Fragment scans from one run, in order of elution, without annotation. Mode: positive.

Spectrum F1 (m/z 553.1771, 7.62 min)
high (>30%): 114.1258,129.9916,132.9874,156.9369,197.0811,220.0614,298.3304,299.9794,306.8260,311.2801,313.1756,550.6197,551.3322,551.6255.

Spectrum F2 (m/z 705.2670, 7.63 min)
high (>30%): 186.0878,200.9586,226.9493,251.0585,345.1850,346.1989,348.9447,362.9348,433.2485,532.3624,589.6525,621.5295,674.7000,703.5068.

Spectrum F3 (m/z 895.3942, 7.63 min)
high (>30%): 537.3933. mid (5-30%): 158.9664,162.0569,213.0180,217.1130,340.3432,385.2326,458.7380,497.1506,524.4293,537.2827,538.2150,538.3950,539.3932.

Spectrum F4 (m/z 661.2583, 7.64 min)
high (>30%): 142.9757,172.1069,173.1163,177.0904,183.2237,184.8885,201.1109,290.8698,311.2892,320.8652,439.2052,574.3600,654.1794,658.5646.

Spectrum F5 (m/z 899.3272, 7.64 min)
high (>30%): 537.3924,538.3970. mid (5-30%): 175.0369,184.8924,216.9249,227.1953,241.1767,261.1129,292.2292,304.9776,488.9175,498.8960,537.0790,539.4006.

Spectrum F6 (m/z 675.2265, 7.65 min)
high (>30%): 163.1100,184.8912,251.2445,285.8443,291.8584,537.4042,538.3626,539.3954,564.4155,613.1920,615.3575,618.3580,642.4365,672.9432.

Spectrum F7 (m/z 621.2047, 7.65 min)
high (>30%): 124.0249,163.1405,173.0718,200.8090,240.9563,294.1376,416.9866,537.4000,538.3718,582.3005,617.4582,618.4667,619.4606,619.5072.

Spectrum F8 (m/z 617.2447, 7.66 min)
high (>30%): 115.0760,134.0867,195.0633,213.9455,227.1229,240.9634,268.8590,271.2237,311.3116,447.3089,466.0905,495.2440,561.3696,575.9637.

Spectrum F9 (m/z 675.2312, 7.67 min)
high (>30%): 129.9908,202.8334,252.8819,365.0344,373.1173,401.1353,515.2673,537.3993,545.3488,612.3345,617.2051,642.4225,648.4092,673.4233.

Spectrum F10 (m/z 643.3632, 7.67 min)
high (>30%): 121.0153,137.0100,255.2282,283.2632,391.3022,475.2009. mid (5-30%): 104.9836,119.0012,158.9654,184.8842,197.9789,226.9489,235.1016,641.4424.

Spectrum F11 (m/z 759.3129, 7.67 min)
high (>30%): 117.1046,130.0044,149.0549,226.9563,239.1409,299.0576,329.2581,339.1031,373.9366,388.8694,449.2684,537.3912,647.4567,757.5215.

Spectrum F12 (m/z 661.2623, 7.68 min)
high (>30%): 137.0062,184.8923,216.1111,235.0131,271.1024,280.2624,306.8050,309.8805,320.8632,382.3037,387.1992,539.3280,576.3745,626.8348.

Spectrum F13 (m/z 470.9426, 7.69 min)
high (>30%): 116.0532,117.0528,172.0625,172.1115,218.0699,268.0340,288.0355,295.1999,318.7900. mid (5-30%): 128.1435,129.9862,197.9677,208.0796,469.3833.

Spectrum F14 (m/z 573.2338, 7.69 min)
high (>30%): 144.0722,185.8781,200.9782,215.1261,251.1056,371.1621,391.2710,409.1552,413.2881,489.3398,499.8831,547.1815,561.1431,571.4015.

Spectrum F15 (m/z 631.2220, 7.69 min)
high (>30%): 154.0876,158.9662,195.1911,209.0281,226.9462,403.2067,440.2943,471.2868,518.3303,570.3268,585.4468,628.1010,628.3903,629.4654.

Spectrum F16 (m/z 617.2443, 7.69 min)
high (>30%): 138.0752,161.1083,203.1113,218.9201,226.9564,237.2242,243.0905,256.2313,309.9154,368.1973,396.6791,499.3137,549.3671,615.5299.

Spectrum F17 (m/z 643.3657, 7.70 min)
high (>30%): 101.9359,119.0010,121.0136,137.0038,138.0067,148.9406,153.0000,158.9604,166.9939,283.2530,392.3010,535.3280,606.3602,640.9351.

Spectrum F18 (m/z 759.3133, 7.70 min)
high (>30%): 95.0960,145.1060,153.0566,233.0341,250.8754,338.1435,344.9925,362.9232,429.1196,515.3123,537.3838,648.4749,757.4359,757.5089.

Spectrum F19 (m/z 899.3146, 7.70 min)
high (>30%): 537.3903,538.3995. mid (5-30%): 255.9255,312.1232,316.0596,322.7967,362.9335,373.1864,462.7920,539.3956,589.3815,611.7878,759.5824,897.6902.

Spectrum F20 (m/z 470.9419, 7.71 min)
high (>30%): 116.0508,172.1146. mid (5-30%): 100.0120,116.9022,117.0507,118.0477,142.0986,173.1175,193.9724,208.0782,210.0768,216.1725,220.0023,351.0818.

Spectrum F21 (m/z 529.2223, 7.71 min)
high (>30%): 129.9885,140.1386,158.9705,184.8923,189.0616,206.0405,227.0872,255.1557,301.1524,385.2827,487.5146,495.8289,500.2972,527.3319.

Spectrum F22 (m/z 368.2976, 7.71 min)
high (>30%): 153.0714,195.0661,204.8595,278.1872,281.1093,307.1154,324.3291,325.3370,356.2395. mid (5-30%): 224.7807.

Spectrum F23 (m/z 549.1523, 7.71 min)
high (>30%): 130.0044,133.0654,135.0864,138.9351,153.0567,179.0716,188.9248,197.0768,225.0796,298.3420,437.2104,546.3950,547.3400,547.3752.

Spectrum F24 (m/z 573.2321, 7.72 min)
high (>30%): 133.0860,173.0822,185.8814,208.9476,212.8320,222.9107,233.1526,350.1241,420.2401,475.2009,503.1638,554.6653,570.3301,571.4255.

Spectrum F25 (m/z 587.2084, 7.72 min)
high (>30%): 184.8896,255.2352,301.2042,310.3186,329.1065,413.3287,453.5096,529.4135,533.8464,541.4285,555.8988,584.3866,585.3640,585.4456.

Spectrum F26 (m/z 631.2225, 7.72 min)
high (>30%): 158.9625,197.9789,237.1354,251.0868,272.1324,288.2045,289.1818,371.1708,429.8126,520.2852,538.6581,561.2659,629.4237,629.4736.

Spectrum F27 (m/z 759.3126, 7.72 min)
high (>30%): 146.0354,161.8061,184.8923,290.8867,366.8506,388.8655,389.1403,423.2033,448.3446,487.1894,537.3332,647.4392,757.4758,757.5351.

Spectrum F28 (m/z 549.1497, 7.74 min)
high (>30%): 103.0623,116.0644,133.0630,139.0944,161.0568,179.0743,185.0885,207.0634,225.0723,281.1385,298.3440,489.3191,530.5450,546.3945.

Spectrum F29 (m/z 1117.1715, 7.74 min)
high (>30%): 172.1146,471.1049,472.1039,473.1015. mid (5-30%): 116.0530,173.1172,474.0966,475.0966. low (<5%): 152.0585,174.1189,236.7769,319.2085,339.9466,473.1941.

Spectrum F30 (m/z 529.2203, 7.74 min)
high (>30%): 133.0665,143.0444,161.0600,165.0526,175.9427,179.0690,184.8814,225.0822,245.1179,250.8817,307.3525,332.7922,466.0388,526.8474.

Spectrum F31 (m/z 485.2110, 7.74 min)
high (>30%): 136.0783,163.1964,172.1121,184.8923,213.0062,249.1132,278.1638,385.2161,429.2721,460.7135,470.5482,481.3335,482.2859,483.5849.

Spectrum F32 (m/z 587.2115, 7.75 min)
high (>30%): 157.0964,160.9767,163.0896,171.0953,285.1413,375.1768,404.1544,418.2391,428.8104,532.3803,554.3605,565.6499,584.8724,585.3057.

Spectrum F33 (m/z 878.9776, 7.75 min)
high (>30%): 172.1161,471.1045,473.1021. mid (5-30%): 116.0529,286.0348,472.1062,474.1056,475.0963. low (<5%): 117.0539,128.1446,173.1186,174.1137,268.0260,288.0332.

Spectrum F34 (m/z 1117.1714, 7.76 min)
high (>30%): 172.1151,471.1063,473.1014. mid (5-30%): 116.0525,286.0351,407.8562,472.1028,474.0988,475.0935,476.1092. low (<5%): 128.1439,268.0261,288.0292,471.2397.

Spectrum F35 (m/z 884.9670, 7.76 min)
high (>30%): 172.1151,471.1068,473.1024,474.1047,475.1000. mid (5-30%): 116.0532,173.1190,174.1145,270.0239,288.0314,472.1049,476.1015,477.0910. low (<5%): 286.0345.

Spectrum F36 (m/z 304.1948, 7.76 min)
high (>30%): 212.2384. mid (5-30%): 103.9512,153.0493,162.9017,163.0795,213.2388,264.1707,289.1650,292.1271.

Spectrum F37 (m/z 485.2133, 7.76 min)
high (>30%): 161.8441,252.0623,269.8619,294.3254,311.1151,311.2941,358.1429,440.4073,481.2683,482.2906,483.3708.

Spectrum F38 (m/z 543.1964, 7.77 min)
high (>30%): 156.1426,183.0621,184.8906,225.0017,241.1211,420.1260,433.2361,434.2599,440.1943,489.3137,493.8898,540.3641,540.8134,541.3347.

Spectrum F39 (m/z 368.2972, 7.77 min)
high (>30%): 114.0917,142.1580,145.0965,166.9400,166.9862,185.8978,190.0481,244.7910,245.0402,283.2726,324.3280,325.3407,332.0957,355.1998.

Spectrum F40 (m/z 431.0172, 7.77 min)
high (>30%): 95.0902,105.9535,158.9598,185.0765,204.0911,265.0739,310.3187,312.2887,389.2111,428.3039,428.3327,428.4481,429.3147,429.3590.

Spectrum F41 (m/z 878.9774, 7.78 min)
high (>30%): 172.1153,471.1058,473.1012. mid (5-30%): 116.0537,128.1445,173.1193,286.0327,472.1064,474.1018,475.0938. low (<5%): 117.0565,268.0274,270.0233,288.0344.

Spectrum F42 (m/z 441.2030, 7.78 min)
high (>30%): 184.8834,211.1862,223.1843,226.0628,330.3138,353.1736,371.1668,372.1686,427.9705,434.7703,438.2299,438.5008,438.7926,439.3264.

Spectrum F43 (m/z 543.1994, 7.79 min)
high (>30%): 135.0033,140.1387,184.8356,200.8684,207.0647,225.0733,269.8817,312.2853,371.1710,374.7340,487.7654,494.5935,496.3745,509.3529.

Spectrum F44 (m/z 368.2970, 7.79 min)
high (>30%): 124.9465,128.9921,152.9755,184.8867,203.0491,207.8961,284.9971,295.2242,296.1071,304.1719,313.1722,324.3400,325.3193,329.2475.

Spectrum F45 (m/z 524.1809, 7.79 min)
high (>30%): 166.8423,168.9855,182.8979,184.8859,185.8870,190.1223,217.8732,227.0334,252.8656,355.1249,490.3094,505.4480,522.1667,522.6025.

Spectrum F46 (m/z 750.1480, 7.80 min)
high (>30%): 709.3792,710.3845,711.3807. mid (5-30%): 441.2955,489.1868,653.3226,654.3113,693.3508,694.3487,695.3509,712.3824. low (<5%): 387.2029,521.2323,696.3555.

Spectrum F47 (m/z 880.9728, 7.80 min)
high (>30%): 172.1153,471.1042,473.1035. mid (5-30%): 116.0546,173.1201,231.9904,268.0302,286.0371,288.0280,472.1115,474.0983,475.1020. low (<5%): 174.9886,458.0183.

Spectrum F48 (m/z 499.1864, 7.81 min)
high (>30%): 155.0429,156.9495,158.9657,207.8819,211.0070,212.1824,216.1348,219.1266,269.8720,353.1064,436.5361,442.9300,461.2997,469.3021.

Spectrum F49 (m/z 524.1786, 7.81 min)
high (>30%): 107.0875,114.0663,140.1435,144.9313,171.1346,172.1097,190.9029,212.1476,214.9426,252.8675,264.1293,284.2686,307.2379,371.1789.

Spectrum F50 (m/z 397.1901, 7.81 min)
high (>30%): 95.0884,156.9745,173.0824,296.2820,308.2539,395.2541. mid (5-30%): 244.2559.

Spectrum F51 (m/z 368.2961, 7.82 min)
high (>30%): 123.0804,136.9901,157.0892,172.1097,184.8953,199.1290,215.8774,262.7817,271.1618,278.7887,322.1182,324.3152. mid (5-30%): 283.2343,306.9013.

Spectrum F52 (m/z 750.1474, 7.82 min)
high (>30%): 709.3798,710.3816,711.3768. mid (5-30%): 251.0831,655.3140,693.3423,694.3499,695.3435,696.3537,712.3831,713.3708. low (<5%): 333.0725,632.4277,654.3254.

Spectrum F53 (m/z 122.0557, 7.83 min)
high (>30%): 106.0687,107.0761. mid (5-30%): 120.0848.

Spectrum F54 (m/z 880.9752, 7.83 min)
high (>30%): 172.1143,471.1050,472.1076,473.0989. mid (5-30%): 116.0550,173.1174,268.0226,286.0358,320.8567,321.1400,470.3803,474.1074,475.0974,476.1128.

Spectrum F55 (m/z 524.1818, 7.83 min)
high (>30%): 115.0760,134.0891,184.8871,189.0535,246.1163,252.8849,253.8731,259.1068,295.0908,311.2837,379.2243,385.1736,457.1495,522.5989.

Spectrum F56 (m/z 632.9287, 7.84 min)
high (>30%): 135.0056,149.1352,158.9641,206.1064,226.9515,267.1519,311.2275,320.8582,329.2539,418.3046,560.9316,620.6022,629.4141,631.3329.

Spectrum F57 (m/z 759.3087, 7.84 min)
high (>30%): 184.8843,197.9791,221.0753,226.9486,281.0495,358.3163,359.1381,378.8446,535.3254,647.4409,647.4536,692.8788,707.8318,715.3847.

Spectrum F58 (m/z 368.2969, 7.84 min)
high (>30%): 96.9331,123.0693,147.1222,184.8952,237.0498,247.2103,248.1343,321.8501,363.3483. mid (5-30%): 350.0368,366.7136.

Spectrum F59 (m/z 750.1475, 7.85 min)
high (>30%): 709.3759,710.3797,711.3787. mid (5-30%): 693.3447,694.3560,695.3441,712.3826. low (<5%): 333.0720,487.1782,653.3146,654.3137,664.4480,696.3493,713.3787.

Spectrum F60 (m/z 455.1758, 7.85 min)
high (>30%): 184.8912,185.1329,241.1823,269.8712,367.4070,368.8500,452.5006.

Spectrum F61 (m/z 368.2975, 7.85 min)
high (>30%): 96.0843,122.1522,129.9883,173.1657,184.8881,212.1383,271.2363,282.9973,322.1385,324.3323,338.3882. mid (5-30%): 107.0830.

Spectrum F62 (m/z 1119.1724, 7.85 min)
high (>30%): 172.1144,471.1032,472.1089,473.0990. mid (5-30%): 116.0499,118.0453,139.1458,159.9705,173.1194,213.8869,349.0777,369.7795,474.1048,665.4814.

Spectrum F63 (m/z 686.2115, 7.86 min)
high (>30%): 135.0006,169.1921,173.0766,357.1409,360.3262,362.9377,413.1579,448.7109,459.1890,511.4874,526.2756,680.0908,683.4114,684.4176.

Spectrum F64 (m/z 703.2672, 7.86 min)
high (>30%): 158.9626,226.9496,329.0986,591.3895,701.4682,701.4805. mid (5-30%): 175.9530,242.2840,367.1396,437.8123,482.2196,499.2240,585.2133,635.4487.

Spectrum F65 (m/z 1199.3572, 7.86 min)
high (>30%): 219.1759,232.0958,232.2020,268.9728,301.2209,354.9177,362.8961,374.0476,573.3958,685.4265,729.2871,858.4620,925.6072,1184.5339.

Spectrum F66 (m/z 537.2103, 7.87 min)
high (>30%): 107.9664,181.1201,201.0712,236.1292,273.2956,280.8589,319.7926,371.1540,375.1882,381.3389,432.3660,487.2987,507.2834,535.2862.

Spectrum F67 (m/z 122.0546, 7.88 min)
high (>30%): 107.0738. mid (5-30%): 106.0619,108.0738,115.8500,120.0759. low (<5%): 105.1018.

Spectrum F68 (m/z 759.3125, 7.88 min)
high (>30%): 117.0678,184.8867,265.9719,283.0411,393.2654,423.1931,424.2066,535.3234,588.3621,647.4405,649.4458,713.1091,714.3898,757.5616.

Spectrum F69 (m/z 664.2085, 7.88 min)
high (>30%): 131.0708,137.0061,185.8053,225.0462,239.1407,299.0421,311.2969,348.2307,383.1249,441.2968,628.3948,632.3475,633.3589,661.4343.

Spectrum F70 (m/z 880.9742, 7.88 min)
high (>30%): 116.0522,172.1161,471.1046,473.1017. mid (5-30%): 118.0497,173.1182,174.1054,226.9491,288.0454,308.2077,471.1871,472.1096,474.0898,475.0919.

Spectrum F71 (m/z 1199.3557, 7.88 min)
high (>30%): 107.9643,136.1641,219.1794,221.9725,226.9469,244.8467,277.9147,362.9246,370.2162,471.2476,480.3381,600.6881,691.7883,753.1667.

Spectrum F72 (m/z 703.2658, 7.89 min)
high (>30%): 200.8680,226.9534,346.7801,479.2592,481.9534,565.9714,580.9797,591.3925,591.3992,620.4029,665.4101,665.9442,700.3872,701.4836.

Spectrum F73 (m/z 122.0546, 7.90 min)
high (>30%): 102.0184,106.0676,107.0723,120.0761. mid (5-30%): 106.1401.

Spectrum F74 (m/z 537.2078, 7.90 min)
high (>30%): 101.9742,117.0595,129.9963,163.1152,181.1271,198.9886,206.1207,249.8051,250.1638,278.0812,335.8604,372.1726,440.1362,516.4838.

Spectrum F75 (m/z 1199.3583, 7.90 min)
high (>30%): 158.9656,159.1313,219.1745,226.9522,233.9071,265.9692,407.7359,464.3181,479.0706,613.4438,619.2905,865.5216,899.5941,922.5956.

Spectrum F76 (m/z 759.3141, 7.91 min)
high (>30%): 147.0643,159.0735,191.0318,226.9558,339.3235,342.0161,372.2570,373.0639,536.3395,585.6725,643.3265,714.3535,727.4737,728.5157.

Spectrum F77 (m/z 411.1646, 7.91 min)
high (>30%): 128.0040,130.1703,147.1174,152.9903,171.0044,189.0098,200.1554,219.0824,227.9581,248.9910,297.8495,314.1134,368.2551,371.1584.

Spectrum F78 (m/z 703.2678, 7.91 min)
high (>30%): 226.9507,285.9589,479.2714,591.3854,620.4072. mid (5-30%): 158.9656,243.9418,301.2218,317.1897,462.2747,463.9151,544.6989,627.5383,701.3392.

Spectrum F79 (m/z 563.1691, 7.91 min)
high (>30%): 151.0769,179.0685,197.0800,239.0907,448.2707,451.2187,503.3380,560.3867,561.3917. mid (5-30%): 127.9882,181.1228,198.9633,253.0905,504.3587.

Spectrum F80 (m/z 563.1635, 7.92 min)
high (>30%): 121.1032,179.0715,226.9552,448.2495,451.2335,504.5265,560.3883,561.3942. mid (5-30%): 181.1363,192.1113,197.0810,217.8789,448.2766,532.3481.

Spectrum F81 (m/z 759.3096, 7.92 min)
high (>30%): 535.3269,647.4478,648.4462. mid (5-30%): 147.0593,184.8923,242.1140,243.1556,405.1873,418.0193,517.3655,536.2985,536.3299,649.4421,757.4674.

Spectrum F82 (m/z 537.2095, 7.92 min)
high (>30%): 129.9902,184.8849,197.9705,204.1479,222.1179,232.9034,252.8685,319.7964,366.3398,369.2177,370.2050,505.3132,535.3004,535.3603.

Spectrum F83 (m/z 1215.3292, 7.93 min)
high (>30%): 221.0810,301.1385,366.8733,427.0318,435.1725,450.1884,647.4312,701.0010,759.5687,875.3441,1213.7435. mid (5-30%): 202.1310,678.3956,926.0144.

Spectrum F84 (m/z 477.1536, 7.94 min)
high (>30%): 125.0593,153.0539,365.1904. mid (5-30%): 154.0545,171.0751,172.1160,174.1178,235.0647,253.0675,338.2054,366.1925,388.0412,475.3114,475.3671.

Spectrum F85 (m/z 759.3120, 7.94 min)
high (>30%): 405.1809,517.3131,535.3225,536.3271,588.3763,589.1442,598.3926,641.5040,647.4443,648.4510. mid (5-30%): 281.0589,327.9589,665.6924,753.9368.

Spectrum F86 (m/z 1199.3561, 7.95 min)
high (>30%): 219.1730,920.6371,921.5877,922.5958. mid (5-30%): 194.8991,219.0671,233.1949,238.1353,415.1428,427.0848,442.2295,535.4241,899.5957,1022.2234.

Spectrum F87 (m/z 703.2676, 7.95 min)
high (>30%): 329.2324,479.2509,507.3325,535.3124,591.3864,592.3792,699.9837. mid (5-30%): 144.0744,367.1392,406.2012,505.2769,536.3226,620.9282,701.4591.

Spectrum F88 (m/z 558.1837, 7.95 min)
high (>30%): 234.1132,236.1319,239.0822,254.1366,305.1822,388.2465,393.9997,446.2415,500.3772,501.3727,555.4149. mid (5-30%): 180.0718,448.3041,521.3156.

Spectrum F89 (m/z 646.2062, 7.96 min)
high (>30%): 137.0121,161.0916,189.1208,190.1566,205.0874,216.1413,217.1260,223.0968,280.1481,281.1582,302.1363,526.3775,642.9169,644.4095.

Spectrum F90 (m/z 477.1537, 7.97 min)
high (>30%): 116.0492,153.0560,253.0733,365.1918. mid (5-30%): 97.0683,112.9911,123.8631,131.0709,154.0579,155.0601,171.0615,194.1554,475.2962,475.3771.

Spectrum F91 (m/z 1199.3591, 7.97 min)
high (>30%): 219.1755,329.2365,527.2954,729.2552,731.2954,785.3652,786.3666,787.3419,824.4016,921.5830,922.5710,1128.7788,1130.0497,1197.7498.

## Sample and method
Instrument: maXis
Method: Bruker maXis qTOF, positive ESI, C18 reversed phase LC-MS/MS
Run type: standard
Dataset: NIH Natural Products Library
